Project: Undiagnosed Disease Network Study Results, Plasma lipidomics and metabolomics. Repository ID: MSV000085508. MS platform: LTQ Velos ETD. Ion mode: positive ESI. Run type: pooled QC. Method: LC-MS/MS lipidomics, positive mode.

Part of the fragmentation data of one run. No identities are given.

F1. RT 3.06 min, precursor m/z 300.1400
113.9111 3
123.0244 4
137.9918 3
145.1282 3
164.9591 5
168.1501 7
171.0372 7
175.0888 3
181.1202 4
195.1971 6
199.9001 3
203.0856 3
225.1574 6
226.1815 3
240.2345 8
257.1934 9
264.7830 5
268.1931 3
269.1112 4
277.2850 3
282.2573 62
283.1199 100

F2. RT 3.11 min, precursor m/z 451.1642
331.1206 5
377.0830 2
387.1551 62
394.4762 3
395.0984 100
433.1525 54

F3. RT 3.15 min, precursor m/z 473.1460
183.9971 3
255.1317 3
269.2199 3
333.1535 3
354.1783 3
371.1957 10
373.1673 20
375.2181 5
409.1539 100
410.1832 17
412.8883 9
413.9345 4
417.1455 13
426.2693 6
427.2937 5
430.9611 3
431.7945 8
437.1063 7
441.3172 3
454.3521 5
455.3019 15
456.2300 4

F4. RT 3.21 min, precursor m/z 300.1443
99.0257 14
154.8384 2
183.1747 3
193.1049 4
195.2012 4
211.2346 4
223.2532 2
226.0653 8
236.0323 6
237.1023 7
240.1681 7
241.2800 23
254.0121 2
255.0359 4
262.9182 3
265.1751 2
268.2165 3
272.1422 3
282.1490 41
283.0879 73
284.0097 4
300.1461 100

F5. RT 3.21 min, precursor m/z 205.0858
95.9559 3
104.0712 5
135.1177 4
149.1329 5
163.0964 4
163.1126 8
164.9192 4
177.0908 4
177.1271 4
187.0752 4
187.1127 7
187.1488 3
194.9155 3
205.0875 100

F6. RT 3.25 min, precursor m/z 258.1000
88.1027 6
99.0299 22
104.1275 20
105.0017 6
131.1768 5
147.1883 5
148.0937 5
155.0064 7
158.1241 16
181.1976 6
183.9880 10
186.0876 16
197.9946 6
200.1355 7
212.9436 6
214.0136 6
216.9991 22
223.0992 6
226.2364 9
229.2289 14
240.0280 82
241.0579 100

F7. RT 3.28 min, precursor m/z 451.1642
331.1493 5
377.0995 2
386.4395 2
387.1920 51
395.0759 100
433.1652 47

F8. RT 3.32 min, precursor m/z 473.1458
172.1878 3
267.0294 6
325.1553 3
357.1963 5
371.1236 7
373.1801 5
375.0150 11
382.4170 3
385.2326 4
390.2108 4
399.2401 4
409.0912 100
410.1043 26
413.5071 10
415.0954 9
417.0169 34
430.7348 4
441.5152 11
454.4475 15
455.2962 27
456.2805 4
464.1367 7

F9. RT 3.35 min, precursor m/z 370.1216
134.9980 12
156.1102 11
161.0382 8
202.1290 11
225.0684 10
243.2675 19
246.9701 26
247.8025 8
259.2905 8
273.2628 14
285.0374 25
287.2686 17
288.1974 11
289.1166 11
294.0072 12
306.7963 23
322.0759 100
323.0741 25
324.2177 9
337.9880 64
352.2523 20
353.1161 12

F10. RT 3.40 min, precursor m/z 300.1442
114.0547 9
123.0377 9
133.0914 3
164.9540 2
167.9806 6
169.1709 4
178.1298 3
196.0738 2
200.0741 6
209.2424 3
216.1307 4
223.0125 2
236.9511 2
240.2543 3
242.1434 3
254.2758 9
256.0130 3
265.0898 3
268.2649 3
282.3501 35
283.1327 31
300.1426 100

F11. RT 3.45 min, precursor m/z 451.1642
331.0945 4
387.1339 56
395.0531 100
433.1116 52

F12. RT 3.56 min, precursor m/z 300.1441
89.1024 5
105.0949 6
116.8757 7
136.0290 4
164.9907 13
168.1839 6
179.1816 6
185.1848 13
193.1745 6
212.1234 5
221.2616 5
223.1290 8
226.1491 11
239.0135 4
240.1444 7
247.2558 6
254.2849 7
255.2947 4
265.2759 17
272.1883 6
282.2321 76
283.1478 100

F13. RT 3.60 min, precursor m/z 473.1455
122.9844 4
251.1034 4
284.9760 4
371.1567 10
375.0239 6
395.3293 4
397.2090 4
409.1208 100
410.1670 20
412.9760 9
413.9175 8
414.8877 5
417.0694 10
427.3646 6
431.7537 15
436.0439 5
437.2304 11
438.2512 4
454.3813 9
455.3024 25
456.3181 10
464.8130 4

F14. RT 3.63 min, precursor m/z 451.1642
331.0396 5
377.0668 2
387.0879 53
394.9864 100
433.0404 50

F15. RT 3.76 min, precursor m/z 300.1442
139.1689 8
142.8306 6
168.1165 10
169.0927 7
179.0884 12
200.2187 8
207.0387 18
210.0397 12
215.2197 6
226.2123 6
240.1485 22
242.1698 7
245.3043 7
254.2253 16
256.1368 7
258.1151 11
259.2558 11
264.0817 6
265.1141 11
267.3225 9
282.1829 98
283.1563 100

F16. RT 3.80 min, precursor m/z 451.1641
331.1274 4
377.0717 2
387.1530 55
395.0540 100
433.1208 49

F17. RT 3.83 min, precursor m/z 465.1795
331.1015 4
377.0267 3
387.1223 65
409.0720 40
433.1074 100

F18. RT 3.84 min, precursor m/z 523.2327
255.9088 13
269.1663 12
333.1241 14
362.8430 45
380.8478 25
387.1848 16
433.1533 25
442.8076 87
460.8185 100

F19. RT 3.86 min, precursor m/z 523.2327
263.3147 2
275.1475 3
403.2134 2
425.1147 14
463.0024 8
465.1822 100
479.0887 4
487.3914 6
504.7604 10
505.5108 6
506.3340 5

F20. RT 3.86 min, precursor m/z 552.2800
92.0076 2
95.0855 3
95.9397 3
102.1283 3
184.0738 5
198.1860 2
352.8841 3
387.1920 5
391.7947 62
433.1571 8
465.1779 7
471.7608 100
476.4120 3
489.7719 23

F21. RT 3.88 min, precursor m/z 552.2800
157.0184 3
239.0854 8
327.2075 10
371.4576 3
450.3464 3
453.9027 5
454.7546 5
465.1516 100
467.1986 3
471.7594 2
491.8370 5
492.9123 10
494.1244 5
495.1542 7
496.2345 5
515.7147 4
516.3886 4
518.2762 3
533.3596 5
534.2706 38
535.1469 7
543.4063 5

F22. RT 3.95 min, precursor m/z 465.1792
331.1250 4
377.0622 3
386.4312 3
387.1844 62
409.0725 44
433.1445 100

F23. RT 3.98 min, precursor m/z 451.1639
331.0779 4
376.9481 2
386.3283 2
387.1509 50
395.0304 100
433.0822 49

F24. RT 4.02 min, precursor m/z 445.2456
113.0502 4
179.1772 6
253.2194 8
279.7356 3
284.9085 7
295.3117 7
297.3602 4
315.2452 4
327.2109 6
361.1847 6
369.3450 7
383.1221 5
384.9401 4
386.2501 7
387.2153 10
389.2052 5
403.2299 10
413.4584 6
427.2680 57
428.0399 6
429.1627 100
436.8382 19

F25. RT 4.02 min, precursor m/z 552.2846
164.0302 6
187.1983 5
256.8149 7
285.6949 5
313.0263 5
331.1306 7
386.7606 6
387.1946 10
391.7946 60
411.1678 6
421.0479 5
423.2774 6
433.1571 15
436.2823 6
465.1784 12
471.7612 100
482.1042 5
489.7766 26

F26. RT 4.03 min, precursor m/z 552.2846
239.2459 4
283.1670 3
327.1326 7
409.1234 5
433.1963 3
453.7043 2
465.1546 100
466.2968 5
466.9462 2
492.3273 3
493.3193 2
494.2806 8
512.2993 2
516.2606 2
532.2125 3
533.3905 3
534.5936 13
535.4357 6
540.6992 3
552.2873 3

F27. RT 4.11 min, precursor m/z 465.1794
331.0751 4
377.0341 2
387.1104 65
409.0417 46
433.0820 100

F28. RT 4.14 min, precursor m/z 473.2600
195.1578 7
255.0095 5
267.1168 13
329.1960 7
330.2382 5
341.1318 6
353.2090 8
371.2996 11
375.1553 6
385.1782 5
387.1898 5
389.1131 5
399.2000 7
409.1409 100
410.2023 11
412.6721 7
413.4920 5
415.1259 10
417.1211 17
431.6899 11
455.1279 42
456.1794 15

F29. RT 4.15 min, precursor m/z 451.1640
331.0833 5
377.0475 2
387.1142 54
395.0407 100
433.0787 50
434.1064 4

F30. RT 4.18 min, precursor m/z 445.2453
211.1155 3
221.0403 6
271.2995 4
282.9623 5
333.0792 8
350.8458 3
355.2331 3
357.1801 3
359.6908 8
372.6938 5
383.2978 3
385.2022 4
387.3098 5
392.2276 3
403.1252 6
409.1923 13
410.1177 3
411.1126 6
413.2493 4
427.2547 29
429.0322 100
435.7113 5

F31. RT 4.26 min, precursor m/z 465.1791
331.2165 5
377.0818 3
387.1683 63
409.0795 48
433.1444 100

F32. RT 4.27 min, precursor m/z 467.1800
117.0101 3
118.0132 2
181.0272 2
306.8490 2
331.1306 16
332.1339 27
333.1358 63
369.1829 3
371.1876 12
377.0896 6
378.0956 9
379.0964 31
387.1956 6
388.1972 5
389.1985 53
410.1222 4
411.1221 13
433.1523 7
434.1576 5
435.1594 95
449.1782 4
467.1844 100

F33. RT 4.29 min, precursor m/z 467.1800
332.1156 4
333.1055 3
379.0249 2
387.1669 12
388.1497 47
389.1272 62
409.1032 7
410.0755 19
411.0541 24
433.1807 11
434.1133 70
435.0761 100

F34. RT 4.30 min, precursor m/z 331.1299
82.9889 10
100.9728 5
174.9174 65
180.9384 6
226.9905 9
230.9775 45
274.9809 100
301.0617 2
313.0952 2

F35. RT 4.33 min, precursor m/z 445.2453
215.1872 5
237.2035 11
257.0054 7
259.2671 9
271.2981 4
284.9154 4
310.1875 6
315.2509 5
333.2485 10
336.1774 5
371.3005 3
377.3002 5
385.4240 11
389.3239 9
399.6705 8
407.4268 9
409.3419 35
417.1838 21
425.2901 16
427.4704 100
428.3340 11
429.0913 93

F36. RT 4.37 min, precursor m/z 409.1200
331.0725 61
353.0226 2
377.0171 100
391.1794 2
409.1154 19

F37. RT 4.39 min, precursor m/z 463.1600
275.0080 10
351.0392 17
407.1021 100
463.1644 31

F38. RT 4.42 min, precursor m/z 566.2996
422.1059 3
435.3108 3
436.2891 3
447.3056 3
463.9418 3
465.0685 100
465.7841 7
467.6601 6
493.1242 6
498.2631 6
507.0042 5
508.1241 10
510.2205 4
521.0903 4
530.2019 4
532.3123 4
534.1360 3
547.4759 3
548.3876 16
549.1649 22
557.5518 9
559.6115 4

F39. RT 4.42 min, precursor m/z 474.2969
113.0489 9
143.8491 10
170.2223 8
193.7744 10
198.1184 9
240.8954 8
274.9582 9
275.8274 9
281.7214 10
323.7418 8
331.1297 100
341.9048 10
387.1931 57
409.1733 49
410.1788 26
414.7754 9

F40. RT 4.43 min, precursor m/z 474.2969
179.2156 2
331.1954 4
341.1007 3
387.1647 100
388.2673 3
410.2693 3
413.6893 8
414.4694 3
418.2363 3
431.7571 3
437.4773 6
439.3358 2
455.3800 16
456.3015 10
457.3317 10

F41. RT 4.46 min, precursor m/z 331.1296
83.0116 8
100.9597 4
174.9186 67
180.9464 6
226.9635 10
230.9728 44
274.9845 100
301.0999 3
313.0868 2

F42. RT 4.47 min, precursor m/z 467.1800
117.0098 5
313.1189 2
321.0187 2
323.0297 3
331.1309 16
332.1339 28
333.1356 67
340.7182 2
371.1879 13
377.0911 5
378.0940 10
379.0962 33
387.1955 7
388.1975 2
389.1988 55
411.1241 11
433.1520 4
434.1582 6
435.1592 100
449.1759 7
465.4903 3
467.1843 87

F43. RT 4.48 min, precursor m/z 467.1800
332.0968 3
333.0938 4
378.0159 2
379.0316 2
387.1626 12
388.1443 46
389.1198 62
409.0872 9
410.0724 17
411.0596 21
433.1116 10
434.1083 72
435.0690 100

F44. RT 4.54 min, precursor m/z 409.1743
123.1241 5
245.2260 8
309.1111 6
321.2934 3
331.1454 73
353.1768 6
373.2523 4
377.0605 100
390.9009 17

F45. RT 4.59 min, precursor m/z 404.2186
123.0576 13
135.0731 7
169.2098 25
177.1664 6
185.0321 8
257.1674 5
269.2575 13
302.0764 5
308.2302 11
314.3255 6
315.2645 8
341.2550 10
345.2611 6
349.0842 24
351.0297 7
358.9259 10
362.6683 8
369.1575 12
385.3598 12
386.3072 72
387.2742 100
395.9778 6

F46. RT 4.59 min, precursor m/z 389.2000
175.0154 7
176.0189 4
177.0199 5
231.0779 3
232.0821 3
233.0829 4
276.0710 4
277.0727 6
331.1293 3
332.1339 30
333.1358 100
389.1986 15

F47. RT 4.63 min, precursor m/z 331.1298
83.0649 9
101.0354 5
174.9807 72
180.9780 7
227.0940 8
231.0509 43
275.0778 100

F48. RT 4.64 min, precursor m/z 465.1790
331.1030 4
369.2009 2
377.0674 2
387.1330 71
409.0618 37
433.0979 100
447.2448 3

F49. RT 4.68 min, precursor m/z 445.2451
199.2242 12
251.2229 11
287.0012 5
299.1964 2
329.2594 6
343.1569 10
385.4191 17
387.2260 9
389.1370 16
401.3623 15
411.3466 9
427.4336 45
429.0457 100
437.0554 12

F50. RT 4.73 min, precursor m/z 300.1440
90.0834 13
106.0314 9
108.0938 3
109.0749 7
114.1245 9
119.1499 5
128.9282 3
140.1327 10
177.1929 5
193.2266 24
204.0389 3
207.0656 10
215.2641 8
237.1793 8
240.0947 6
242.1257 7
243.1862 5
258.1148 9
258.7310 4
271.9558 4
282.2281 41
283.1034 100

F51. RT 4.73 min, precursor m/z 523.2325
181.0623 13
193.2186 8
207.8006 9
210.1720 10
214.1458 9
280.0031 8
362.8420 40
367.0013 12
369.2184 14
380.8493 12
387.2240 11
409.1723 12
423.0655 10
427.1880 11
428.1922 11
442.8085 85
443.1440 12
460.8192 100
463.1688 18
465.2202 12
478.8282 17
497.9680 9

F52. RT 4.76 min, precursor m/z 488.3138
99.0433 5
102.1275 78
125.0273 4
128.1215 3
156.9319 3
159.1507 3
282.1071 4
319.1090 9
320.1116 9
343.0992 4
375.1714 40
376.1751 100
379.8513 4
389.8010 10
407.8109 6
425.1413 8
432.2372 15
443.1500 16

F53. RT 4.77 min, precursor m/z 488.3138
102.1174 2
375.2729 8
376.2010 16
428.2225 2
431.3117 22
432.2354 100
470.3343 3
471.3867 8

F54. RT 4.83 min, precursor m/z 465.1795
331.0819 4
369.1752 4
377.0130 3
387.1182 70
409.0640 29
415.1388 3
433.0959 100
447.1852 6

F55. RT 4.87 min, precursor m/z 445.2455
149.0341 11
153.9561 11
176.8780 10
208.9201 10
261.2018 13
284.8712 22
300.1447 15
331.1202 14
343.1334 23
385.1789 15
427.3221 13
445.2441 100

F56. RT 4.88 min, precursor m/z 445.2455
223.0687 8
284.9762 8
312.8610 7
315.0428 8
329.1988 10
333.2004 8
341.0138 12
343.0853 10
347.1289 12
360.4215 10
371.1278 7
385.1399 30
386.8503 11
389.1602 32
399.3838 28
402.9029 10
409.2433 29
426.4137 15
427.3380 74
428.4051 23
429.0359 100
436.8502 34

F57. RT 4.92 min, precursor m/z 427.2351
128.9989 19
181.0399 9
221.0970 6
269.0986 100
287.1160 20
295.0284 7
306.8734 9
315.2730 8
327.1577 6
328.7600 46
343.1645 15
349.1975 6
353.2118 5
367.2262 9
368.1336 6
369.2354 5
381.3132 7
383.0330 6
391.1003 10
395.1331 7
409.3191 40
410.2249 18

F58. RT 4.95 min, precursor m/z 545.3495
209.1573 14
263.1662 14
313.0729 15
339.1987 14
371.3222 13
393.0159 40
394.1418 19
447.0146 17
449.3714 26
450.1723 74
465.1136 17
482.0566 27
483.1910 27
484.9974 85
486.4160 27
487.1257 24
487.9720 26
489.1716 81
503.1998 25
509.4230 15
527.1780 100
528.2679 25

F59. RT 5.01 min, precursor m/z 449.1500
147.1169 4
260.9923 35
328.8340 2
337.0236 33
393.0863 100
449.1484 88

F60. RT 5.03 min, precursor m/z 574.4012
168.0184 18
187.0541 16
235.2147 21
431.2081 19
444.1348 23
454.2834 16
472.7777 18
476.1658 20
485.0351 16
486.3930 38
487.2846 94
488.2482 47
489.0999 18
511.0147 26
514.3154 21
516.0888 17
537.1489 24
538.3406 31
539.1685 20
555.4518 39
556.2578 66
557.1995 100

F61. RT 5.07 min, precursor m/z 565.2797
101.8735 5
102.1332 4
165.9382 4
199.7899 4
216.1754 5
293.2297 4
303.0729 5
387.1944 11
395.1000 14
451.1648 100
465.2474 4
509.2176 30

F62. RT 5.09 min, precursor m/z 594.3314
102.1276 19
211.0005 4
304.6937 6
315.9572 8
376.8510 6
387.1930 14
395.1017 20
433.1529 10
450.5019 5
451.1641 100
492.7590 7
538.2732 10
577.1365 9

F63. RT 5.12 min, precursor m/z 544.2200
393.0397 58
447.1762 2
449.0119 100
459.1657 5
471.2999 2
486.1157 3
488.1113 21
490.8662 3
501.1712 2
512.2629 2
525.6741 8
526.4041 8
527.2926 14
535.7083 2
